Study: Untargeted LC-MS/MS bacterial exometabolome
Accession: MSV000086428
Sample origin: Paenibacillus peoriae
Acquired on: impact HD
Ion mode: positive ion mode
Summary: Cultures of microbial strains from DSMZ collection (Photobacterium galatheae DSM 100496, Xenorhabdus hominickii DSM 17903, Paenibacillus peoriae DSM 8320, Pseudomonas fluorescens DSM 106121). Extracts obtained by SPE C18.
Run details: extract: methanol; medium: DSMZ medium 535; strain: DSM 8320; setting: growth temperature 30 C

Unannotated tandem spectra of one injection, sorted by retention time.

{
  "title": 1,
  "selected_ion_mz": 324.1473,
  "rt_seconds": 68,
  "msms": [[70.013, 13], [110.029, 18], [120.040, 55], [129.064, 6], [155.054, 6], [156.043, 7], [178.060, 9], [183.119, 7], [200.123, 12], [207.087, 6], [210.063, 8], [213.061, 11], [219.123, 8], [229.130, 7], [269.142, 6], [272.116, 100], [273.118, 14], [292.146, 7]]
}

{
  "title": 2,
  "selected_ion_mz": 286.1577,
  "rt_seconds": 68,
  "msms": [[70.013, 66], [72.029, 8], [84.033, 21], [86.048, 37], [110.028, 100], [111.032, 11], [116.029, 44], [120.040, 31], [127.047, 76], [129.063, 22], [155.048, 22], [156.044, 8], [166.029, 8], [173.062, 30], [175.088, 8], [212.093, 26], [229.130, 41], [257.120, 8]]
}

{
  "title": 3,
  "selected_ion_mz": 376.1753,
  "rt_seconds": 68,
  "msms": [[70.013, 39], [86.049, 3], [110.028, 4], [116.029, 42], [119.008, 4], [129.064, 3], [136.038, 100], [137.041, 8], [164.038, 4], [233.105, 92], [234.108, 11], [261.104, 8], [279.116, 18]]
}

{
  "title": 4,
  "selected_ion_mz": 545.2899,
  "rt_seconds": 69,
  "msms": [[70.013, 5], [119.040, 24], [153.067, 4], [171.081, 5], [195.048, 12], [199.080, 8], [202.091, 9], [212.076, 4], [213.061, 9], [215.113, 100], [216.116, 13], [230.089, 75], [231.092, 8], [298.159, 8], [316.171, 23], [317.174, 4], [331.147, 20], [527.279, 5]]
}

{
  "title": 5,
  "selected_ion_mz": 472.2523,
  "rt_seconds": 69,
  "msms": [[70.012, 15], [110.028, 12], [129.063, 28], [130.029, 60], [147.077, 30], [158.030, 29], [173.099, 13], [201.079, 24], [211.083, 11], [226.130, 10], [229.077, 24], [244.108, 10], [244.143, 100], [245.147, 13], [270.162, 54], [271.165, 10], [341.202, 16], [472.253, 39]]
}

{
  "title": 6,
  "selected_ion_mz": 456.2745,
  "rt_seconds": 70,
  "msms": [[70.013, 10], [86.048, 12], [110.028, 4], [116.029, 4], [129.063, 4], [130.011, 11], [147.041, 44], [148.043, 3], [185.135, 8], [211.081, 4], [215.114, 4], [227.079, 11], [229.130, 5], [244.107, 100], [245.110, 13]]
}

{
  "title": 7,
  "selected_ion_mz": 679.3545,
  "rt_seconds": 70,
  "msms": [[110.029, 30], [147.041, 5], [155.058, 25], [186.058, 7], [244.107, 52], [245.110, 7], [249.077, 14], [266.104, 60], [267.108, 9], [299.155, 8], [305.119, 11], [323.131, 39], [324.134, 6], [408.227, 41], [409.229, 10], [436.223, 91], [437.225, 23], [679.355, 100]]
}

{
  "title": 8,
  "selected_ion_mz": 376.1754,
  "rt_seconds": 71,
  "msms": [[70.013, 36], [86.048, 3], [110.028, 6], [116.029, 39], [119.007, 4], [129.064, 4], [136.038, 100], [137.040, 8], [164.038, 3], [233.105, 87], [234.107, 12], [261.103, 7], [279.115, 18]]
}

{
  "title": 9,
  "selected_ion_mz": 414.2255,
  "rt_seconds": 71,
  "msms": [[70.013, 12], [86.048, 8], [130.011, 17], [143.081, 20], [147.041, 60], [148.044, 4], [227.078, 12], [244.107, 100], [245.110, 12]]
}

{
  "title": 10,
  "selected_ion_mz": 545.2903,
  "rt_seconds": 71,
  "msms": [[70.013, 7], [119.041, 24], [171.081, 6], [181.067, 5], [195.048, 12], [199.080, 7], [202.091, 9], [212.076, 5], [213.061, 9], [215.113, 100], [216.116, 12], [230.090, 74], [231.092, 8], [244.107, 5], [298.160, 6], [316.171, 23], [331.147, 22], [527.279, 6]]
}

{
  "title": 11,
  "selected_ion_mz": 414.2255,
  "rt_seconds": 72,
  "msms": [[70.013, 12], [86.048, 8], [130.011, 18], [143.082, 20], [147.041, 60], [148.044, 3], [227.078, 12], [244.107, 100], [245.110, 13]]
}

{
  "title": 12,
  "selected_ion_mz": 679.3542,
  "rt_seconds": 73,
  "msms": [[110.029, 30], [147.040, 6], [155.058, 25], [186.058, 7], [244.107, 57], [245.110, 8], [249.076, 15], [266.104, 65], [267.108, 10], [299.154, 10], [305.119, 13], [323.131, 42], [324.133, 6], [408.226, 46], [409.230, 11], [436.223, 100], [437.225, 24], [679.354, 100]]
}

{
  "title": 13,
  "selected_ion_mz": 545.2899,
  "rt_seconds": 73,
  "msms": [[70.013, 5], [119.041, 22], [171.081, 6], [195.049, 12], [199.080, 8], [202.091, 9], [212.077, 4], [213.061, 8], [215.113, 100], [216.116, 13], [230.090, 73], [231.092, 9], [244.107, 7], [298.159, 7], [316.171, 24], [317.175, 4], [331.147, 22], [527.278, 5]]
}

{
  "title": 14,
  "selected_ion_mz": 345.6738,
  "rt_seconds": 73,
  "msms": [[70.012, 8], [84.032, 25], [86.048, 76], [110.029, 17], [129.063, 65], [130.048, 37], [142.086, 10], [147.077, 47], [157.063, 14], [173.097, 100], [185.026, 9], [187.115, 13], [201.096, 14], [226.093, 13], [244.107, 11], [245.093, 9], [262.119, 91], [263.122, 10]]
}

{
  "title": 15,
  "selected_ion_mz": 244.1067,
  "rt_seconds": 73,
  "msms": [[70.013, 100], [83.995, 50], [84.032, 76], [86.049, 45], [103.010, 13], [110.028, 57], [120.039, 58], [121.024, 11], [125.031, 34], [129.026, 13], [129.063, 29], [130.010, 31], [130.047, 28], [147.076, 14], [153.068, 16], [181.067, 68], [197.065, 28], [197.100, 37]]
}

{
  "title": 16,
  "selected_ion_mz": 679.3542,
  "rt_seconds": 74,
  "msms": [[110.029, 30], [147.041, 5], [155.058, 28], [186.057, 7], [244.107, 58], [245.110, 8], [249.077, 16], [266.104, 67], [267.107, 9], [299.154, 10], [305.119, 12], [323.131, 41], [324.134, 7], [408.226, 44], [409.229, 9], [436.222, 99], [437.225, 25], [679.354, 100]]
}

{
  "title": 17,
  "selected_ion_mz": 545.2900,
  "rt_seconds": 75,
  "msms": [[70.012, 6], [74.009, 5], [119.040, 23], [153.067, 5], [171.081, 6], [195.049, 13], [199.080, 7], [202.091, 10], [213.061, 8], [215.113, 100], [216.116, 11], [230.089, 69], [231.092, 8], [244.107, 12], [298.159, 6], [316.171, 21], [331.147, 22], [527.279, 5]]
}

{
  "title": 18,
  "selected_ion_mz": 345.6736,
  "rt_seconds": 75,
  "msms": [[84.032, 19], [86.048, 70], [110.028, 14], [128.068, 9], [129.063, 48], [130.048, 26], [142.085, 9], [147.077, 52], [157.064, 11], [173.097, 100], [174.101, 9], [187.115, 12], [201.096, 15], [226.094, 13], [244.107, 15], [245.090, 10], [262.120, 79], [263.122, 10]]
}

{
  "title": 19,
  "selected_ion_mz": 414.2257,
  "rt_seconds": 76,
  "msms": [[70.013, 16], [86.048, 9], [130.011, 22], [143.081, 23], [147.041, 66], [148.044, 4], [227.078, 13], [244.107, 100], [245.110, 12]]
}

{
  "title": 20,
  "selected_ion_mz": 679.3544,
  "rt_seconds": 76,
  "msms": [[110.029, 30], [147.041, 5], [155.058, 26], [186.057, 7], [244.107, 58], [245.110, 7], [249.076, 12], [266.104, 62], [267.108, 8], [299.154, 9], [305.120, 11], [323.131, 38], [324.133, 7], [408.226, 46], [409.228, 9], [436.223, 93], [437.225, 23], [679.355, 100]]
}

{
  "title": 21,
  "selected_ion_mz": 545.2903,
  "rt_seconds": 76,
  "msms": [[70.013, 7], [119.040, 28], [129.063, 7], [147.041, 6], [171.081, 6], [195.048, 10], [199.080, 9], [202.091, 9], [213.061, 9], [215.113, 100], [216.117, 14], [230.090, 73], [231.092, 9], [244.107, 30], [298.158, 7], [316.170, 24], [331.147, 20], [527.276, 6]]
}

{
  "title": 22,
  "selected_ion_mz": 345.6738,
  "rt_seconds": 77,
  "msms": [[70.012, 13], [84.032, 39], [86.048, 83], [110.028, 37], [129.063, 86], [130.047, 36], [142.086, 11], [147.077, 53], [157.062, 13], [173.097, 100], [187.115, 15], [197.099, 13], [201.097, 23], [244.107, 23], [244.144, 13], [245.091, 13], [262.119, 94], [304.107, 14]]
}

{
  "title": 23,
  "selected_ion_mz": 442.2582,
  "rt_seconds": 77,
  "msms": [[70.013, 33], [86.049, 26], [116.029, 16], [130.011, 14], [133.022, 19], [147.040, 45], [169.102, 75], [173.097, 23], [185.136, 12], [197.101, 40], [211.118, 11], [213.061, 23], [213.098, 14], [227.078, 35], [230.090, 100], [231.092, 11], [244.107, 80], [329.167, 20]]
}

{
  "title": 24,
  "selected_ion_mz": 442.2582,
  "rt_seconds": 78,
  "msms": [[70.013, 38], [86.048, 29], [116.030, 17], [133.023, 22], [147.041, 35], [169.101, 100], [173.097, 20], [185.136, 14], [197.101, 52], [211.117, 14], [213.061, 18], [213.097, 17], [227.078, 33], [230.090, 86], [231.091, 13], [232.105, 15], [244.107, 70], [329.167, 32]]
}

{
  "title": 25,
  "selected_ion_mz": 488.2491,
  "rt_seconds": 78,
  "msms": [[70.013, 6], [84.032, 4], [104.009, 6], [129.063, 16], [130.048, 6], [141.065, 5], [146.028, 21], [147.077, 25], [169.065, 5], [174.027, 25], [226.131, 14], [244.143, 100], [245.072, 5], [245.146, 13], [315.187, 15], [488.249, 27]]
}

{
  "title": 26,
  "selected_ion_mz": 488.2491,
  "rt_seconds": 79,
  "msms": [[70.013, 9], [84.032, 6], [104.009, 7], [129.064, 18], [130.048, 10], [141.066, 6], [146.027, 21], [147.077, 27], [169.065, 5], [174.027, 28], [226.130, 13], [244.143, 100], [245.073, 5], [245.146, 13], [315.188, 14], [486.261, 4], [488.249, 26]]
}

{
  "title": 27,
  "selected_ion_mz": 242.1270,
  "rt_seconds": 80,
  "msms": [[70.013, 22], [83.996, 100], [84.032, 18], [86.048, 91], [98.930, 9], [110.028, 13], [113.065, 6], [116.944, 7], [120.040, 12], [129.027, 15], [129.063, 7], [141.066, 17], [152.073, 12], [169.102, 21], [181.068, 7], [197.100, 97], [198.103, 11], [225.098, 11]]
}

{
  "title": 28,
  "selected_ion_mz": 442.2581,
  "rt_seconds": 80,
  "msms": [[70.013, 27], [86.048, 18], [116.029, 10], [133.022, 16], [147.041, 14], [169.102, 100], [183.120, 13], [185.135, 9], [197.101, 50], [211.119, 19], [213.061, 10], [213.098, 16], [227.079, 19], [230.090, 43], [231.076, 14], [232.105, 15], [244.106, 23], [329.168, 36]]
}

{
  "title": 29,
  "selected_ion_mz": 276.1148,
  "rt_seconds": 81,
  "msms": [[84.032, 7], [98.930, 8], [110.028, 10], [116.945, 6], [118.024, 8], [120.040, 8], [129.064, 5], [130.027, 6], [132.042, 9], [136.039, 4], [144.045, 14], [146.024, 53], [147.028, 6], [159.058, 14], [170.027, 11], [188.042, 100], [189.046, 12], [205.071, 6]]
}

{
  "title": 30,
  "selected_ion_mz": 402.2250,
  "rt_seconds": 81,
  "msms": [[72.029, 25], [86.048, 43], [87.007, 4], [115.993, 3], [129.063, 54], [130.066, 5], [133.023, 100], [134.025, 5], [143.081, 18], [157.063, 18], [171.081, 49], [172.084, 5], [215.077, 9], [232.106, 16], [270.162, 5], [289.133, 6], [298.089, 3], [316.101, 6]]
}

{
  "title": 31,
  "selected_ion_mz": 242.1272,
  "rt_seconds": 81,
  "msms": [[70.013, 11], [83.996, 97], [84.032, 9], [86.048, 82], [98.931, 6], [110.028, 9], [113.065, 10], [120.040, 13], [129.027, 12], [129.064, 5], [130.048, 5], [141.029, 7], [141.066, 16], [152.073, 10], [169.102, 20], [197.101, 100], [198.104, 9], [225.098, 15]]
}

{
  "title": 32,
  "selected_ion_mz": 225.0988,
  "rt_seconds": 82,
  "msms": [[70.013, 24], [83.996, 100], [84.032, 30], [86.048, 42], [110.027, 34], [113.064, 26], [116.028, 15], [120.040, 25], [129.063, 16], [130.042, 8], [141.065, 19], [154.038, 8], [157.978, 11], [158.942, 7], [162.986, 11], [169.100, 8], [179.086, 14], [197.102, 24]]
}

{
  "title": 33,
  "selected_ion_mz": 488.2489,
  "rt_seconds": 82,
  "msms": [[70.013, 9], [84.033, 6], [86.048, 7], [110.029, 6], [129.063, 23], [130.047, 9], [146.028, 18], [147.077, 27], [174.027, 25], [217.107, 6], [225.098, 8], [226.131, 14], [244.143, 100], [245.074, 6], [245.146, 16], [315.188, 15], [486.262, 13], [488.250, 23]]
}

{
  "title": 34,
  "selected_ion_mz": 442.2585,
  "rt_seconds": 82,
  "msms": [[70.013, 27], [86.049, 23], [133.023, 14], [169.102, 100], [183.119, 18], [185.136, 13], [197.100, 52], [211.118, 25], [213.062, 10], [213.097, 21], [227.079, 12], [230.090, 39], [231.074, 64], [232.105, 21], [244.107, 14], [312.139, 10], [329.168, 44], [442.259, 13]]
}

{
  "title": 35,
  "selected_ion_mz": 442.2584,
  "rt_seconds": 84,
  "msms": [[70.013, 23], [86.048, 22], [129.064, 6], [133.023, 10], [169.101, 52], [183.120, 9], [185.135, 19], [197.101, 28], [211.118, 16], [213.061, 8], [213.097, 12], [230.090, 25], [231.074, 100], [232.076, 8], [232.105, 13], [244.107, 11], [329.167, 27], [330.170, 6]]
}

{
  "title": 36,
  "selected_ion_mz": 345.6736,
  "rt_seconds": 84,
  "msms": [[70.013, 27], [84.032, 50], [86.048, 60], [87.992, 24], [110.028, 62], [120.040, 25], [127.047, 65], [129.064, 100], [134.007, 40], [147.077, 26], [155.048, 64], [156.045, 25], [173.097, 66], [185.099, 24], [197.137, 37], [214.166, 18], [262.119, 23], [304.109, 34]]
}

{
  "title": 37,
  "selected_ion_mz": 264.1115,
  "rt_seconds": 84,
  "msms": [[70.013, 16], [84.032, 14], [86.048, 29], [91.008, 7], [103.010, 7], [110.029, 11], [120.040, 100], [121.044, 8], [129.063, 25], [130.027, 7], [130.048, 10], [147.077, 19], [156.043, 7], [157.100, 21], [175.055, 16], [203.055, 11], [244.143, 39], [245.069, 6]]
}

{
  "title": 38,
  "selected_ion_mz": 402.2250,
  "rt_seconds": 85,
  "msms": [[72.029, 27], [86.048, 47], [87.007, 7], [115.993, 3], [129.063, 57], [130.066, 3], [133.023, 100], [134.025, 6], [143.081, 19], [157.063, 18], [171.081, 51], [172.084, 5], [215.077, 9], [232.106, 14], [270.162, 4], [289.132, 5], [316.103, 4]]
}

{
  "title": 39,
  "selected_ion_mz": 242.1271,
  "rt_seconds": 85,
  "msms": [[70.013, 25], [83.996, 95], [84.032, 22], [86.048, 100], [98.931, 15], [110.029, 13], [113.065, 7], [116.945, 8], [120.040, 15], [129.027, 8], [129.064, 8], [141.066, 23], [152.073, 16], [169.101, 16], [181.068, 6], [197.100, 95], [198.103, 9], [225.099, 13]]
}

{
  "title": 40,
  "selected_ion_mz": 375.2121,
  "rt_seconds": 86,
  "msms": [[70.013, 16], [72.029, 35], [84.032, 10], [86.048, 69], [110.029, 9], [116.029, 27], [129.063, 100], [130.066, 9], [136.038, 84], [143.082, 32], [157.063, 40], [171.081, 57], [205.091, 17], [233.104, 32], [235.119, 7], [244.107, 8], [262.119, 8], [279.115, 11]]
}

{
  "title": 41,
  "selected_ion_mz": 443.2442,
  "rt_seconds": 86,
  "msms": [[70.013, 16], [86.048, 16], [130.011, 4], [133.022, 4], [147.041, 10], [169.102, 19], [173.098, 5], [183.118, 4], [185.135, 16], [197.101, 10], [211.119, 5], [213.098, 4], [230.089, 6], [231.074, 100], [232.076, 11], [232.105, 4], [244.106, 20], [329.168, 8]]
}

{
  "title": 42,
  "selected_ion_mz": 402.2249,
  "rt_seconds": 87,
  "msms": [[72.029, 23], [86.048, 45], [87.007, 6], [87.052, 4], [110.029, 10], [120.040, 6], [129.063, 51], [133.022, 100], [134.025, 6], [143.081, 21], [157.063, 19], [171.081, 44], [172.083, 4], [215.078, 6], [232.105, 14], [270.162, 6], [289.134, 5], [316.102, 5]]
}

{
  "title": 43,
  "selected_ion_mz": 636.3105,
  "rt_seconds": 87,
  "msms": [[110.029, 57], [181.079, 5], [209.077, 14], [218.089, 4], [237.076, 4], [355.160, 24], [356.163, 5], [391.198, 57], [392.203, 12], [419.195, 81], [420.198, 20], [462.240, 12], [490.236, 29], [491.238, 9], [508.249, 4], [618.302, 4], [619.288, 5], [636.311, 100]]
}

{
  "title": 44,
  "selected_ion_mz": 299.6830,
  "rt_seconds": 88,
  "msms": [[70.013, 22], [83.996, 8], [84.032, 18], [86.048, 100], [110.029, 15], [129.064, 34], [130.047, 20], [131.080, 22], [147.077, 44], [180.083, 15], [181.067, 24], [199.153, 21], [208.081, 21], [209.066, 11], [226.130, 14], [244.143, 94], [245.146, 10], [298.100, 9]]
}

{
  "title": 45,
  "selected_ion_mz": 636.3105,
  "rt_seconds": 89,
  "msms": [[110.028, 50], [111.032, 3], [181.078, 5], [209.076, 15], [218.088, 4], [355.160, 24], [356.162, 5], [391.198, 54], [392.201, 12], [419.195, 77], [420.198, 18], [462.240, 12], [490.236, 28], [491.238, 8], [508.247, 4], [618.299, 4], [619.288, 3], [636.311, 100]]
}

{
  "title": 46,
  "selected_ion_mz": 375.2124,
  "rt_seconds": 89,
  "msms": [[70.013, 8], [72.029, 14], [86.048, 30], [110.028, 7], [116.029, 26], [120.039, 4], [129.063, 37], [130.011, 10], [136.038, 100], [143.082, 7], [147.041, 7], [157.063, 11], [171.082, 15], [205.092, 4], [233.105, 6], [235.121, 15], [279.116, 6], [332.078, 8]]
}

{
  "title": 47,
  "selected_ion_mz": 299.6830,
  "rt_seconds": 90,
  "msms": [[70.013, 31], [84.032, 22], [86.048, 100], [110.029, 14], [129.063, 30], [130.047, 16], [131.080, 14], [141.067, 9], [147.078, 35], [180.082, 15], [181.067, 21], [199.153, 19], [208.080, 16], [209.068, 11], [226.129, 10], [244.144, 82], [245.147, 10], [298.099, 11]]
}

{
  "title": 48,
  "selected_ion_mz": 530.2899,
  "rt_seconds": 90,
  "msms": [[86.049, 29], [110.029, 73], [129.064, 63], [147.041, 49], [157.064, 29], [171.081, 48], [202.056, 26], [203.076, 94], [204.078, 25], [223.130, 65], [226.058, 26], [226.095, 25], [227.042, 41], [244.071, 84], [261.099, 100], [270.163, 29], [331.147, 32], [528.277, 35]]
}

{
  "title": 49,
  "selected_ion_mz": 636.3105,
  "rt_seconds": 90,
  "msms": [[110.029, 64], [111.031, 4], [166.028, 4], [181.078, 7], [209.077, 16], [218.089, 5], [355.160, 25], [356.162, 5], [391.199, 57], [392.201, 13], [419.195, 80], [420.198, 19], [462.240, 12], [490.236, 29], [491.239, 8], [508.249, 4], [618.300, 4], [636.311, 100]]
}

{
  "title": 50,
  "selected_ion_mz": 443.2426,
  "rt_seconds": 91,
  "msms": [[70.013, 20], [86.048, 19], [130.011, 11], [147.041, 43], [169.101, 7], [173.097, 23], [185.135, 15], [197.101, 5], [227.079, 11], [231.074, 100], [232.077, 12], [244.107, 84], [245.109, 10], [329.166, 3]]
}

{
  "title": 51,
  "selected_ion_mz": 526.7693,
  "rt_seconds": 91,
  "msms": [[70.013, 9], [110.028, 24], [129.063, 7], [203.075, 100], [204.078, 11], [223.131, 36], [244.143, 12], [251.128, 20], [341.204, 34], [342.207, 8], [361.185, 13], [376.179, 13], [379.198, 11], [411.719, 12], [412.220, 7], [424.710, 10], [425.716, 7], [526.769, 15]]
}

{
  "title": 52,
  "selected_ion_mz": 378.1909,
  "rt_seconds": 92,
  "msms": [[70.012, 4], [72.029, 6], [110.028, 9], [116.029, 25], [120.040, 9], [129.063, 3], [136.038, 100], [137.041, 10], [221.078, 5], [235.120, 13], [279.115, 5]]
}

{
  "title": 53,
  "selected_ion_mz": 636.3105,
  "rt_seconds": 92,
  "msms": [[110.029, 63], [111.031, 4], [181.078, 7], [209.077, 18], [218.088, 4], [355.160, 25], [356.163, 4], [391.199, 60], [392.200, 13], [419.195, 82], [420.198, 20], [462.239, 10], [463.242, 4], [490.236, 27], [491.238, 7], [508.247, 4], [618.299, 4], [636.311, 100]]
}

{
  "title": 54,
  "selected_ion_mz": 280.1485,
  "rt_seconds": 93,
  "msms": [[70.013, 26], [84.032, 20], [86.049, 44], [98.930, 23], [104.009, 20], [110.029, 15], [116.944, 12], [129.064, 36], [130.031, 15], [130.047, 28], [141.065, 14], [147.077, 46], [169.102, 42], [175.059, 17], [217.112, 12], [226.131, 15], [244.143, 100], [245.146, 14]]
}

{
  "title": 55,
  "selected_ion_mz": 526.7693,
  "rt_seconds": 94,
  "msms": [[70.013, 7], [110.028, 25], [129.063, 6], [178.103, 6], [203.076, 100], [204.079, 9], [223.131, 34], [240.113, 6], [244.143, 10], [251.128, 21], [341.204, 32], [361.185, 13], [376.179, 13], [379.198, 7], [411.719, 13], [412.218, 7], [424.710, 12], [526.769, 13]]
}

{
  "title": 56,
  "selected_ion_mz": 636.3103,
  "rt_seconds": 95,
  "msms": [[110.029, 53], [111.030, 4], [166.029, 4], [181.077, 6], [203.074, 4], [209.077, 14], [355.160, 21], [356.163, 4], [391.198, 54], [392.202, 12], [419.195, 71], [420.198, 17], [462.240, 11], [490.237, 26], [491.239, 7], [618.299, 4], [619.292, 4], [636.311, 100]]
}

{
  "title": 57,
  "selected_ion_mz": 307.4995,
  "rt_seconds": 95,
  "msms": [[70.013, 41], [83.996, 37], [84.032, 30], [86.048, 70], [101.026, 17], [110.029, 100], [129.063, 38], [130.011, 35], [155.058, 30], [186.059, 12], [225.135, 12], [227.079, 14], [231.100, 75], [249.076, 11], [266.104, 32], [266.141, 19], [293.204, 18], [305.119, 19]]
}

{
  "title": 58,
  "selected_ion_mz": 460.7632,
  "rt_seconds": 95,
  "msms": [[86.048, 26], [101.026, 11], [110.029, 18], [129.064, 19], [130.011, 11], [147.041, 37], [199.152, 25], [216.072, 32], [217.057, 32], [227.079, 17], [231.100, 17], [234.086, 25], [242.126, 10], [244.107, 100], [245.109, 15], [266.104, 19], [436.221, 11], [460.762, 10]]
}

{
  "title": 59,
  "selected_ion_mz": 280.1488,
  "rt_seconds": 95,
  "msms": [[70.012, 25], [84.033, 28], [86.048, 54], [98.930, 37], [104.010, 16], [110.029, 17], [116.945, 24], [120.039, 12], [129.064, 53], [130.029, 16], [130.047, 34], [141.065, 13], [147.077, 68], [169.102, 28], [175.058, 13], [226.130, 16], [244.142, 100], [245.146, 14]]
}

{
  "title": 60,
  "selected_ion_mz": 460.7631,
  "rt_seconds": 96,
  "msms": [[70.012, 11], [86.049, 19], [110.028, 18], [129.063, 16], [130.011, 11], [147.041, 41], [199.152, 14], [216.072, 19], [217.056, 19], [227.078, 17], [231.100, 15], [234.085, 14], [244.107, 100], [245.110, 12], [266.105, 19], [408.227, 9], [436.223, 13], [460.764, 12]]
}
